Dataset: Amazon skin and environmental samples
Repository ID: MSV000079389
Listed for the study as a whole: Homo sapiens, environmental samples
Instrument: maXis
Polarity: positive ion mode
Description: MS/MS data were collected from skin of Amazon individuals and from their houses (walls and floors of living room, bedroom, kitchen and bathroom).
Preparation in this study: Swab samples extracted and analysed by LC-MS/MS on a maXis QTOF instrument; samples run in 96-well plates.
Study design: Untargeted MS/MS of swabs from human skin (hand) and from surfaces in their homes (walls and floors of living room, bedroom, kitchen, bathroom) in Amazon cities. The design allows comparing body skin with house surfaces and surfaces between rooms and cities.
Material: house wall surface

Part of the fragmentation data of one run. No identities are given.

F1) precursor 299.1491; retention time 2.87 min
149.0573/54
193.1341/40
225.0788/38
245.1189/47
257.2518/34
263.1279/48
281.1418/44
283.1839/34
297.1653/57
299.1462/100

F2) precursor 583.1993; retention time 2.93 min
181.0497/13
283.1507/24
297.1693/11
307.1102/16
321.1305/16
323.1436/12
325.1599/11
463.2491/14
464.2541/12
583.2021/100

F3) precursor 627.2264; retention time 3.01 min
181.0471/23
184.0742/15
307.1083/15
337.1579/17
369.1926/14
369.2217/18
383.1984/14
507.2786/23
547.3434/21
627.2269/100

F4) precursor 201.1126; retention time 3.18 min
103.0381/26
113.0986/20
137.1325/24
141.0954/29
173.1181/27
183.1024/28
183.1457/29
189.0952/18
197.0726/21
201.1140/100

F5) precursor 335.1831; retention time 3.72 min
127.0769/13
131.0927/9
155.1099/15
189.1226/11
219.1360/11
223.1345/12
280.1047/8
301.1278/9
333.1665/13
335.1824/100

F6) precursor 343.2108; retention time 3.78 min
109.0660/28
137.0583/32
137.0949/43
155.1078/35
173.1160/33
181.0487/48
183.0982/30
289.1822/35
325.2003/50
343.2069/100

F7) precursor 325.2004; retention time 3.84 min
145.1036/35
153.0880/47
179.1062/32
183.1036/38
289.1803/38
307.1910/69
309.1702/46
309.2044/51
323.1821/49
325.1981/100

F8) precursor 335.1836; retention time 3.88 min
101.0626/8
165.0939/10
195.1001/9
215.1186/8
277.1406/11
299.1625/9
319.1573/11
319.1874/9
333.1621/10
335.1830/100

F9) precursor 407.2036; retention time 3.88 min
143.1086/13
249.1095/22
249.1446/14
251.1267/22
289.1447/12
389.1898/27
391.2122/24
391.2416/26
405.1890/15
407.2044/100

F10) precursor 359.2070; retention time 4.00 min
95.0474/57
119.0504/57
147.0784/77
167.1424/63
289.1776/58
307.1906/71
323.1817/60
325.2101/92
341.2000/100
357.2583/63

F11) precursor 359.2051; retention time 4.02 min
105.0687/66
119.0825/72
125.0944/66
153.0899/81
181.0845/60
209.1221/67
213.1049/67
245.1365/100
325.1963/89
357.2594/94

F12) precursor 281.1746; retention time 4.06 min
85.0600/44
95.0887/48
107.0883/47
133.1030/53
149.0962/45
155.1054/98
177.0905/62
262.1882/50
263.1647/100
279.1601/50

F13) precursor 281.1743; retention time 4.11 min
107.0855/78
121.0981/49
127.1134/67
141.0984/62
155.1079/86
195.1002/67
245.1534/51
263.1650/95
265.1474/52
281.1730/100

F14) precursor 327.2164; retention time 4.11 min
125.0996/59
135.0770/48
183.1021/78
209.1546/91
211.1331/51
291.1963/100
309.2048/83
311.1886/62
325.1970/61
327.2206/60

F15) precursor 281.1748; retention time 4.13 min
99.0437/56
127.1106/57
141.0973/60
149.0959/89
195.1005/69
212.0827/63
237.1520/74
245.1557/70
263.1674/76
281.1715/100

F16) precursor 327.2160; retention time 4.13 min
123.0769/73
127.1118/81
155.1064/96
165.0920/75
183.1011/73
209.1535/77
291.1949/82
293.1771/73
309.1694/75
309.2058/100

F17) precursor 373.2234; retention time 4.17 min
129.0923/47
137.0974/39
149.0941/45
183.1026/70
209.1160/73
213.1139/45
287.1673/47
295.1910/43
371.1889/45
373.2256/100

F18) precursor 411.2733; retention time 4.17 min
125.0583/48
127.0728/55
127.1133/52
165.0909/60
181.1234/68
391.2125/54
393.2644/50
395.2434/63
409.2189/100
409.2565/97

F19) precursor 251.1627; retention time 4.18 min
123.1302/12
125.0969/21
165.1232/12
169.1272/12
191.1065/16
193.0827/19
215.1840/13
233.1221/16
247.0812/16
251.1632/100

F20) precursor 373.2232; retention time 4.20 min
97.1030/20
99.0441/23
125.0955/30
155.1063/24
157.0888/24
209.1178/23
237.1507/23
295.1914/21
371.1665/21
373.2187/100

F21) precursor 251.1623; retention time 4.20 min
109.0696/10
119.0873/8
123.1169/10
129.0228/9
150.0588/9
165.0236/10
175.1154/9
193.1518/10
234.1599/12
251.1602/100

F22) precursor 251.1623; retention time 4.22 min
123.0813/11
125.0961/15
129.0589/9
167.0678/11
175.1127/8
176.0610/9
191.1133/8
235.1700/15
239.1215/8
251.1618/100

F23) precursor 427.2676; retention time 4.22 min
93.0720/53
99.0454/62
109.0634/60
119.0851/58
161.0989/70
183.1010/74
193.1213/65
227.1298/66
409.2510/55
425.2128/100

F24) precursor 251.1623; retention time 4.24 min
119.0829/18
121.1046/14
133.0965/21
169.1189/15
183.1018/18
217.1217/19
233.1132/14
233.1517/16
235.1296/16
251.1615/100

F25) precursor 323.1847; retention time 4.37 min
95.0853/26
119.0841/22
123.0821/28
227.1415/31
305.1661/53
307.1884/38
307.2467/25
321.1716/22
321.2076/25
323.1821/100

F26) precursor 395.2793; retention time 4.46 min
99.0462/51
125.0936/46
155.1057/100
165.1269/44
209.1207/61
359.2309/43
377.2673/95
379.2536/46
393.2239/85
395.2746/69

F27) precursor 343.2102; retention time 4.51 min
97.0667/49
99.0432/57
135.1201/69
137.0962/54
167.0761/73
179.1102/50
271.1620/62
279.2000/48
307.1917/48
341.1815/100

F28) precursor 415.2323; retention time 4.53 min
101.0602/17
153.0892/18
155.1040/16
189.1120/16
192.1406/17
223.1293/16
227.1277/16
235.1314/16
397.2227/20
415.2321/100

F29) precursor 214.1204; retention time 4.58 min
83.0859/30
109.0996/20
120.0873/39
131.0928/20
167.1064/34
184.0771/25
187.1484/21
197.1481/21
201.0792/21
214.1194/100

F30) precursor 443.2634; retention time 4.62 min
107.0834/92
153.0936/70
227.1341/68
241.1443/93
289.1486/77
391.2499/76
409.2605/91
425.2189/74
427.2320/100
441.2433/98

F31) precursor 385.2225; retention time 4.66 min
101.0627/42
125.0974/37
161.0959/43
183.1396/43
211.1318/36
349.2065/41
365.2307/39
367.2453/37
383.1985/42
385.2256/100

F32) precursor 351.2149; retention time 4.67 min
191.1072/8
207.1367/9
287.2056/7
317.1799/9
333.2021/10
333.2433/8
335.2176/9
349.1965/17
349.2310/10
351.2130/100

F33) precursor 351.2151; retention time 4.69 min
99.0424/19
197.1151/15
217.1248/9
329.1861/9
333.2006/19
333.2637/12
333.2996/13
335.2785/10
349.1955/40
351.2133/100

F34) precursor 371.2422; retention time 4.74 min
109.0653/19
109.1049/19
133.1022/19
169.1194/25
193.1218/28
211.1334/33
255.1623/29
311.1879/22
353.2352/28
371.2395/100

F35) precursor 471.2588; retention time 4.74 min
143.1093/40
147.1193/32
181.1215/33
227.1291/39
295.1931/34
415.2726/32
433.2930/39
435.2804/32
469.2574/39
471.2596/100

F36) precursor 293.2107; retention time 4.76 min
95.0867/34
115.0777/29
125.0947/38
143.1057/31
157.1194/35
167.1054/32
276.2316/39
277.1780/32
277.2180/47
293.2106/100

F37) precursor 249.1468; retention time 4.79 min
105.0687/25
124.0761/21
131.0873/23
135.0832/20
175.0732/20
190.1190/23
207.1532/20
229.0934/22
234.0791/27
249.1467/100

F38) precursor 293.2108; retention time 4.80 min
93.0679/53
95.0846/60
99.0455/61
129.0536/54
149.0256/55
157.1070/81
275.1622/51
275.1987/85
277.2129/71
293.2086/100

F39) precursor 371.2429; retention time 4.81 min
125.0999/56
127.1121/50
177.1205/53
199.1308/49
211.0975/50
211.1291/53
353.2314/55
369.2228/73
369.2909/53
371.2393/100

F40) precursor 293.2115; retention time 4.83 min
99.0801/37
107.0844/35
151.0964/41
183.1025/41
193.1197/51
275.1991/82
276.2070/47
277.1871/39
277.2184/49
293.2136/100

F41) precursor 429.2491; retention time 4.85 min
97.1020/50
109.1000/54
121.1042/69
183.1022/46
183.1386/43
203.1270/48
377.2645/51
393.2646/56
395.2777/100
411.2373/47

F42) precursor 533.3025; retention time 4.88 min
147.1195/15
213.1102/27
227.1281/15
359.2022/16
373.2192/25
498.2771/18
499.3038/19
513.2716/15
531.2872/20
533.3085/100

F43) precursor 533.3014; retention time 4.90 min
125.0979/16
213.1130/15
227.1276/21
355.2134/18
373.2210/21
401.2162/20
515.2816/23
517.3110/15
531.2950/19
533.3066/100

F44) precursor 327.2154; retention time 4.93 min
95.0853/65
107.0867/59
141.0916/49
148.0879/52
167.1082/53
291.1942/68
293.1521/61
309.2061/75
311.1856/56
327.2131/100

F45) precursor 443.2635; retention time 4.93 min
125.0959/57
127.0770/56
163.1103/63
217.1440/46
227.1243/45
407.2386/67
423.2400/46
425.2525/100
427.2617/39
441.2455/52

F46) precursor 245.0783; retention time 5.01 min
157.0821/19
161.0991/19
172.0963/25
173.0433/20
184.2086/18
186.1094/23
205.1361/29
229.1388/26
229.1883/20
245.0812/100

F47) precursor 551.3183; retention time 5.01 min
125.0979/21
165.0939/22
207.0990/20
251.1255/21
335.1835/29
534.3121/19
548.3221/24
549.3064/44
549.3672/53
551.3144/100

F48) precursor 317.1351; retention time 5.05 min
176.1509/20
253.1904/21
255.2075/23
277.1249/20
279.2268/27
280.1957/32
297.2034/22
301.2250/27
315.1679/23
317.1368/100

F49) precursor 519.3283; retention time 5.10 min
149.1008/7
153.0938/8
161.0985/8
253.1490/8
267.1595/10
317.1328/7
499.2993/9
517.2803/14
517.3120/31
519.3317/100

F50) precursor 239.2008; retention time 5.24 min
100.0739/46
109.1009/59
111.0790/62
111.1181/46
147.1109/67
211.2052/100
221.1508/46
221.1933/84
223.1360/49
239.1979/91

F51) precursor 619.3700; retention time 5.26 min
125.0944/23
227.1270/41
245.1384/23
253.1416/21
413.2514/18
431.2607/41
459.2597/22
583.3522/22
617.3654/33
619.3782/100

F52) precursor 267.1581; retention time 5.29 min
121.1019/10
125.0970/11
163.1102/12
205.1931/11
209.1530/9
211.1526/9
249.1497/8
249.1862/12
251.1664/9
267.1570/100

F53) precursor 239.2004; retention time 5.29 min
95.0861/100
99.0808/49
120.0918/56
135.0580/58
159.0493/50
159.1195/50
193.1244/51
221.1543/79
225.1003/72
237.2258/59

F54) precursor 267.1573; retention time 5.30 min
161.1401/7
194.0877/8
205.1937/7
209.1189/7
221.1479/6
249.1540/9
249.1835/11
250.1471/9
265.1410/7
267.1573/100

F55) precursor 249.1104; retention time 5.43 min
95.0843/30
109.0648/22
109.1018/16
123.0420/17
149.0232/17
186.7734/20
191.0963/19
193.1188/16
229.1298/19
249.1072/100

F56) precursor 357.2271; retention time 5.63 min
109.1011/25
138.0243/22
151.1470/23
157.0884/38
197.1230/25
279.2307/24
281.2166/33
321.2703/25
355.2830/33
357.2274/100

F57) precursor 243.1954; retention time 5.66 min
99.0820/36
133.1008/33
143.1105/38
179.1794/44
189.1610/44
201.1825/33
207.1356/50
225.1858/45
239.0879/36
243.1924/100

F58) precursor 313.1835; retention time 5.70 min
91.0545/29
93.0699/21
149.0581/32
155.1070/30
249.2202/40
277.2171/27
294.2133/37
295.2225/35
297.2380/22
313.1821/100

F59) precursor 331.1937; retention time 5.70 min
91.0572/30
93.0730/31
97.1019/38
111.1200/30
151.0964/31
159.0102/29
313.1862/75
314.1823/37
329.3579/35
331.1899/100

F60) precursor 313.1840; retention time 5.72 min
91.0531/20
111.0811/17
139.1124/15
149.0614/19
171.0146/14
207.1417/14
277.2199/16
293.2090/21
295.2234/15
313.1812/100

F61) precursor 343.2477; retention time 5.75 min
95.0849/32
109.1002/35
121.1028/31
159.1144/24
165.1259/28
324.2668/26
325.2379/52
327.2544/55
341.1939/29
343.2452/100

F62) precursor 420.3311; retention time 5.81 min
93.0711/38
125.0950/34
133.0834/26
155.1049/33
162.0743/35
198.1234/29
217.1569/28
229.1265/25
403.2806/36
420.3317/100

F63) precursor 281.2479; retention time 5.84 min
93.0685/64
97.0639/85
111.1158/56
119.0847/66
139.1094/55
245.2290/80
246.2327/58
263.2398/100
264.2389/56
281.2484/96

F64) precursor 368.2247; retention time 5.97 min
91.0535/18
145.1032/8
159.0086/8
171.0129/8
185.0272/12
327.1979/100
328.2033/12
345.2088/68
346.2115/19
351.2571/9

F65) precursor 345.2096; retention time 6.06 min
99.0812/22
118.0741/33
147.1145/36
163.1137/33
207.1732/27
325.2676/27
326.2763/26
327.2013/38
328.2021/40
345.2095/100

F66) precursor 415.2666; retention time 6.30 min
144.0729/3
211.1004/3
253.1567/3
396.3209/3
397.2995/4
398.3220/6
399.3230/4
413.2661/3
413.3376/3
415.2666/100

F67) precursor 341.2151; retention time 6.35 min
85.1023/13
91.0512/22
97.0993/17
163.0763/18
199.0454/13
263.2360/14
323.2545/15
324.2574/13
325.2780/23
341.2137/100

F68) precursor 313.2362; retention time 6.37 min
92.0593/16
125.1302/29
139.1125/18
253.2155/16
269.2502/25
271.2306/22
277.2147/34
295.2279/26
311.2230/15
313.2344/100

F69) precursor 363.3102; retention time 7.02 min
89.0609/52
133.0863/71
177.1105/21
195.1219/89
233.0708/21
257.2486/36
259.2077/21
308.2986/20
361.2881/19
363.3058/100

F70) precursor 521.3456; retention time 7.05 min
111.0804/4
203.1841/4
221.1509/4
227.1251/4
261.2184/4
483.3145/3
518.3816/5
519.3259/7
519.3691/6
521.3451/100

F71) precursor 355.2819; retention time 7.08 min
97.1002/10
136.1151/12
182.1218/13
186.0732/8
223.2073/8
263.2400/8
335.1960/9
337.2732/15
339.2900/11
355.2829/100

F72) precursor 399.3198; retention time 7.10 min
149.1326/98
159.1195/64
163.1494/45
173.1298/60
175.1503/66
191.1817/100
195.1389/47
217.1980/67
381.3424/49
397.3333/47

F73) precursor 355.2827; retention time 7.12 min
123.1147/10
125.0944/8
200.1351/10
211.2134/10
263.2304/9
265.2502/11
336.2831/11
337.2675/10
353.3553/9
355.2818/100

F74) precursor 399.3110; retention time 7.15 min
121.1026/18
143.0915/10
171.1032/10
208.1807/10
324.3062/10
379.3225/11
397.2821/23
397.2895/11
397.3274/10
399.3074/100

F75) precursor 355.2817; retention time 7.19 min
106.0492/10
126.1420/9
172.0928/10
183.1008/14
245.2265/10
263.2357/15
264.2440/14
313.3029/13
337.2737/13
355.2809/100

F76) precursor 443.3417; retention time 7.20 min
121.1030/12
161.1324/13
191.1802/15
283.2445/11
347.3150/11
425.3750/12
427.3575/20
428.3650/11
441.3297/13
443.3364/100

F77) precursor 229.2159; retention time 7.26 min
81.0741/17
85.1037/20
117.0912/34
127.0770/17
150.1367/25
201.1881/19
210.1602/19
211.1398/29
216.9930/18
229.2140/100

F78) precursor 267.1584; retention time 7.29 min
98.9836/12
107.0465/8
141.0513/8
155.0453/17
172.0936/9
186.1120/20
211.1047/14
221.1507/9
249.1485/15
267.1561/100

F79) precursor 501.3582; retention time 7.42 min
137.0590/44
142.0854/21
181.0837/20
231.2109/20
281.2389/20
421.3579/19
485.3558/19
499.2930/25
499.3689/100
501.3590/88

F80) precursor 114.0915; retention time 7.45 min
113.0587/11
113.1052/11
113.9631/7
114.0923/100

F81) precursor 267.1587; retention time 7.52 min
95.0882/16
98.9822/35
109.0697/15
111.0783/15
155.0493/23
172.0949/21
180.1417/15
209.1227/21
222.1009/17
267.1569/100

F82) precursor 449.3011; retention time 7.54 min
125.1013/3
149.0304/3
231.1896/3
235.2426/4
387.3246/4
412.3623/3
429.3703/3
447.3036/5
447.3488/3
449.3034/100

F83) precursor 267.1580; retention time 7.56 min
98.9841/9
99.0443/6
121.1047/5
166.0928/6
172.0952/8
185.1142/6
209.1236/5
213.1881/5
249.1474/8
267.1562/100

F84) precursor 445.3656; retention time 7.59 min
163.1455/21
187.1152/19
289.2093/19
381.3188/18
427.3197/76
427.3513/47
428.3485/23
429.3286/18
443.3483/44
445.3680/100

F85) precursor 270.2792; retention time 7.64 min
116.1102/9
155.1051/11
175.1208/9
185.0981/8
209.1899/9
229.2231/9
233.1223/9
253.1113/8
258.1747/10
270.2791/100

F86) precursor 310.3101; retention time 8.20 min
95.0882/11
149.1314/10
170.1540/12
193.1989/11
227.1614/11
275.2699/18
289.2905/10
291.2045/11
294.2960/10
310.3135/100

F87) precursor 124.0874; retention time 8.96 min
97.0621/1
124.0875/100

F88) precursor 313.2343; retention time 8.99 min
105.0689/4
137.1034/6
167.1503/6
179.1531/5
183.0995/5
211.0891/4
226.1156/6
241.0873/4
268.2210/6
313.2354/100

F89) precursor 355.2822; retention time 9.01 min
102.0666/3
111.1181/4
133.0830/3
177.1127/4
187.0833/4
221.1568/4
227.1361/4
315.1884/4
337.2937/4
355.2818/100

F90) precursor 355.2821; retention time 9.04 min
126.0952/3
133.0853/3
177.1578/3
181.2026/3
256.2619/3
284.2955/3
307.2661/3
353.2307/4
353.2582/5
355.2827/100

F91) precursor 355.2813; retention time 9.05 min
135.1180/4
169.0882/4
189.1719/4
221.2246/4
223.1270/4
336.2781/6
353.1831/5
353.2953/4
353.3625/5
355.2816/100

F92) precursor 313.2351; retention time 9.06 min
133.0645/4
158.0679/4
159.1194/3
173.1035/3
229.1057/3
247.1689/4
295.1525/4
296.3286/3
303.1364/4
313.2347/100

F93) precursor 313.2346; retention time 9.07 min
143.9823/3
149.0547/3
189.1527/3
197.1230/4
198.1067/4
210.1254/3
211.1641/3
277.1530/3
311.1808/4
313.2354/100

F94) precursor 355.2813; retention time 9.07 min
83.0859/4
117.0890/3
177.0967/4
181.1622/4
219.1420/4
256.9017/4
282.0862/3
284.3009/7
353.1383/3
355.2814/100

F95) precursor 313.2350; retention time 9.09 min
111.0595/4
128.1146/3
189.1284/4
211.1701/4
233.1073/5
267.1542/4
282.1901/4
293.2161/3
295.2416/4
313.2350/100

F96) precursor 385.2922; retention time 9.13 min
111.1161/5
147.0786/5
153.0989/5
179.1798/5
195.1049/5
346.1872/5
383.2752/6
383.3051/5
383.3350/12
385.2917/100

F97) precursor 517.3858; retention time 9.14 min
139.0823/11
211.1703/10
233.1148/57
234.1180/17
235.1294/33
507.3320/11
514.4110/21
515.3715/14
515.4066/15
517.3841/100

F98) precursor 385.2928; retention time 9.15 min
85.0785/6
125.1350/6
173.1064/8
196.0837/6
338.2293/6
368.3473/7
383.2759/6
383.3156/9
383.3623/7
385.2909/100

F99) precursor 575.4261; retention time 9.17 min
107.0837/13
186.0868/8
317.1700/21
318.1766/18
319.1883/62
320.1916/12
354.2566/9
572.4430/9
573.4134/27
575.4306/100

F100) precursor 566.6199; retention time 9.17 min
125.0593/7
298.3463/9
299.3487/5
313.1947/5
314.3434/6
549.4691/6
564.3607/6
564.4286/12
564.6091/13
566.6241/100

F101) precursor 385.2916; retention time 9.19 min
111.0866/7
245.1507/6
261.0960/7
301.2804/6
319.1464/7
346.1646/7
368.1596/6
383.2771/8
383.3067/13
385.2926/100

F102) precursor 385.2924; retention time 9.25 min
97.0994/6
152.0773/6
249.1452/6
298.2725/7
345.2040/6
366.3352/5
367.2871/5
383.2823/10
383.2987/8
385.2916/100

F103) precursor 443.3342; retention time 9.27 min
173.1036/9
187.1459/9
263.1207/8
353.1460/11
387.3502/8
424.4231/7
441.2253/7
441.3061/10
441.3132/9
443.3342/100

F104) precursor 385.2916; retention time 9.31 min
97.1031/8
128.1098/6
153.1699/7
209.0833/6
240.1063/8
293.1769/7
340.3193/8
383.1978/7
383.2818/8
385.2904/100

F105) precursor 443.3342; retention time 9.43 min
163.1142/6
177.0918/5
179.0815/5
212.0870/5
375.2663/7
425.3807/7
426.3683/6
441.3261/8
441.3605/5
443.3346/100

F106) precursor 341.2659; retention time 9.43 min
175.1395/7
203.0596/9
225.1095/6
301.0671/6
301.1443/17
302.1443/7
307.1792/6
339.1183/7
339.2516/12
341.2657/100

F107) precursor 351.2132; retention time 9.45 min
80.9544/6
99.1217/7
133.0923/6
157.0999/6
333.2071/6
333.2994/13
335.2783/13
336.2798/12
349.2036/34
351.2145/100

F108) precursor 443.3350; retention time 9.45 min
99.1198/7
167.0348/8
175.1316/6
205.1528/6
268.1236/6
307.1583/6
382.3587/6
441.3408/7
441.3665/8
443.3340/100

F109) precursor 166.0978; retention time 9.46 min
82.0258/13
86.0605/13
87.0389/10
124.0886/18
125.0822/13
148.0838/26
149.0894/13
166.0993/100

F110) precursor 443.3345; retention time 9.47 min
107.0981/7
133.0854/6
295.2452/6
326.1783/8
357.3016/6
371.7930/6
406.2707/5
412.2349/5
441.3446/12
443.3360/100

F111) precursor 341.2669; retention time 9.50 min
99.0465/14
111.1182/12
190.0865/12
241.1152/13
297.1269/15
301.1418/14
325.1951/13
334.8593/17
339.1790/13
341.2667/100

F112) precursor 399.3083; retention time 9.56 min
81.0688/2
137.1314/2
189.0983/2
199.0679/3
233.0708/2
253.0198/2
254.0987/2
349.2344/2
356.3851/2
399.3087/100

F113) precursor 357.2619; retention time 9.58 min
113.0758/5
133.9722/4
205.0219/3
270.9600/3
284.1877/4
289.1862/4
300.2813/3
319.2182/3
355.2827/53
357.2627/100

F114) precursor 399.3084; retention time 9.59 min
121.8588/3
162.1281/2
167.0811/2
254.0981/2
265.0434/2
299.1631/2
315.2031/2
387.1396/2
397.3302/2
399.3100/100

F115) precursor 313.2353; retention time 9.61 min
98.0716/2
99.0446/4
171.1008/3
175.1484/3
181.1198/3
253.1338/3
255.1590/2
261.1447/2
273.1108/2
313.2367/100

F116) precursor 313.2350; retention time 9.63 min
80.9507/3
97.0817/3
121.1005/3
141.0905/3
147.1051/3
161.1421/3
178.9749/3
230.1301/3
311.1762/6
313.2352/100

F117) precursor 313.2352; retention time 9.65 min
107.9701/4
125.0948/3
139.9886/3
145.1152/3
155.0978/3
157.1047/3
254.1062/3
278.1835/4
311.2514/3
313.2350/100

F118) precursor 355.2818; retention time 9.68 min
184.0530/3
213.1275/3
235.0661/3
295.1152/3
337.2827/2
339.3158/3
350.8821/2
353.1862/3
353.3306/2
355.2831/100
